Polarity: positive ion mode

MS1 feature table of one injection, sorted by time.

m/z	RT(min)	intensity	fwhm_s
633.359	3.41	3.3e3	3
991.188	3.42	1.2e4	3
991.440	3.42	8.2e3	3
933.183	3.42	7.9e3	2
584.352	3.42	7.1e3	2
279.092	3.42	9.1e3	83
933.244	3.42	6.5e3	4
203.063	3.43	9.4e3	3
771.998	3.43	6.3e3	2
771.798	3.43	3.7e3	2
772.603	3.43	3.1e3	3
772.199	3.43	6.1e3	3
772.404	3.43	4.9e3	3
805.790	3.44	1.9e4	3
804.985	3.44	1.4e4	3
812.974	3.44	6.7e3	3
813.176	3.44	5.5e3	3
677.650	3.44	4.6e3	2
813.379	3.44	3.9e3	3
677.481	3.44	3.3e3	3
812.779	3.44	5.9e3	2
637.866	3.45	3.5e3	3
236.999	3.45	3.3e3	15
344.874	3.46	3.8e3	29
282.903	3.46	3.8e3	8
282.907	3.47	4.0e3	5
229.143	3.48	4.8e3	4
563.120	3.48	4.3e3	3
720.794	3.48	3.4e3	3
563.321	3.48	3.3e3	2
469.433	3.48	3.2e3	2
257.975	3.48	7.1e3	7
229.139	3.48	5.0e3	3
843.809	3.48	4.6e3	2
703.346	3.48	3.7e3	2
129.979	3.48	3.5e3	66
304.248	3.49	1.1e4	3
844.009	3.49	4.5e3	3
844.214	3.49	4.3e3	2
219.896	3.50	3.3e3	48
331.210	3.50	9.2e3	3
878.344	3.50	4.9e3	4
758.383	3.50	3.5e3	3
177.953	3.50	3.4e3	56
183.078	3.51	3.7e3	3
256.954	3.51	3.4e3	6
216.950	3.51	3.2e3	60
318.876	3.52	1.1e4	1
101.950	3.52	7.7e3	1
239.966	3.52	1.1e4	69
272.933	3.52	1.0e4	23
185.022	3.52	7.6e3	44
98.984	3.52	5.5e3	3
760.585	3.53	5.1e3	14
828.055	3.53	3.1e3	2
827.850	3.54	3.2e3	5
171.150	3.54	2.2e4	3
620.256	3.54	7.2e3	3
690.047	3.54	4.0e3	2
712.050	3.55	1.1e4	2
282.907	3.56	4.0e3	3
816.601	3.56	1.0e4	2
648.766	3.56	7.8e3	3
816.799	3.56	7.6e3	3
816.998	3.56	5.1e3	3
678.573	3.56	4.3e3	2
678.772	3.56	4.0e3	2
816.199	3.56	3.4e3	3
678.972	3.56	3.2e3	2
817.197	3.56	3.1e3	3
816.394	3.57	7.3e3	3
689.879	3.57	4.8e3	4
629.792	3.57	3.6e3	3
847.957	3.57	3.4e3	3
779.402	3.57	4.0e3	3
236.999	3.58	3.6e3	10
209.202	3.58	3.1e3	4
720.305	3.59	6.2e3	3
732.956	3.59	6.1e3	3
165.045	3.59	4.4e3	111
550.220	3.59	3.7e3	2
90.526	3.60	4.8e3	119
282.903	3.60	4.1e3	4
706.871	3.60	1.3e4	3
714.855	3.60	1.2e4	2
970.422	3.60	7.7e3	2
659.934	3.60	4.2e3	2
725.842	3.60	4.0e3	3
726.353	3.60	3.6e3	3
476.908	3.61	8.9e3	3
613.340	3.61	8.5e3	3
771.903	3.61	4.0e3	3
733.823	3.61	3.3e3	2
717.860	3.61	3.1e3	2
236.168	3.61	6.6e3	4
998.497	3.61	3.3e3	3
279.092	3.62	8.0e3	7
149.060	3.62	1.6e4	3
217.104	3.62	6.1e3	3
295.049	3.62	5.6e3	3
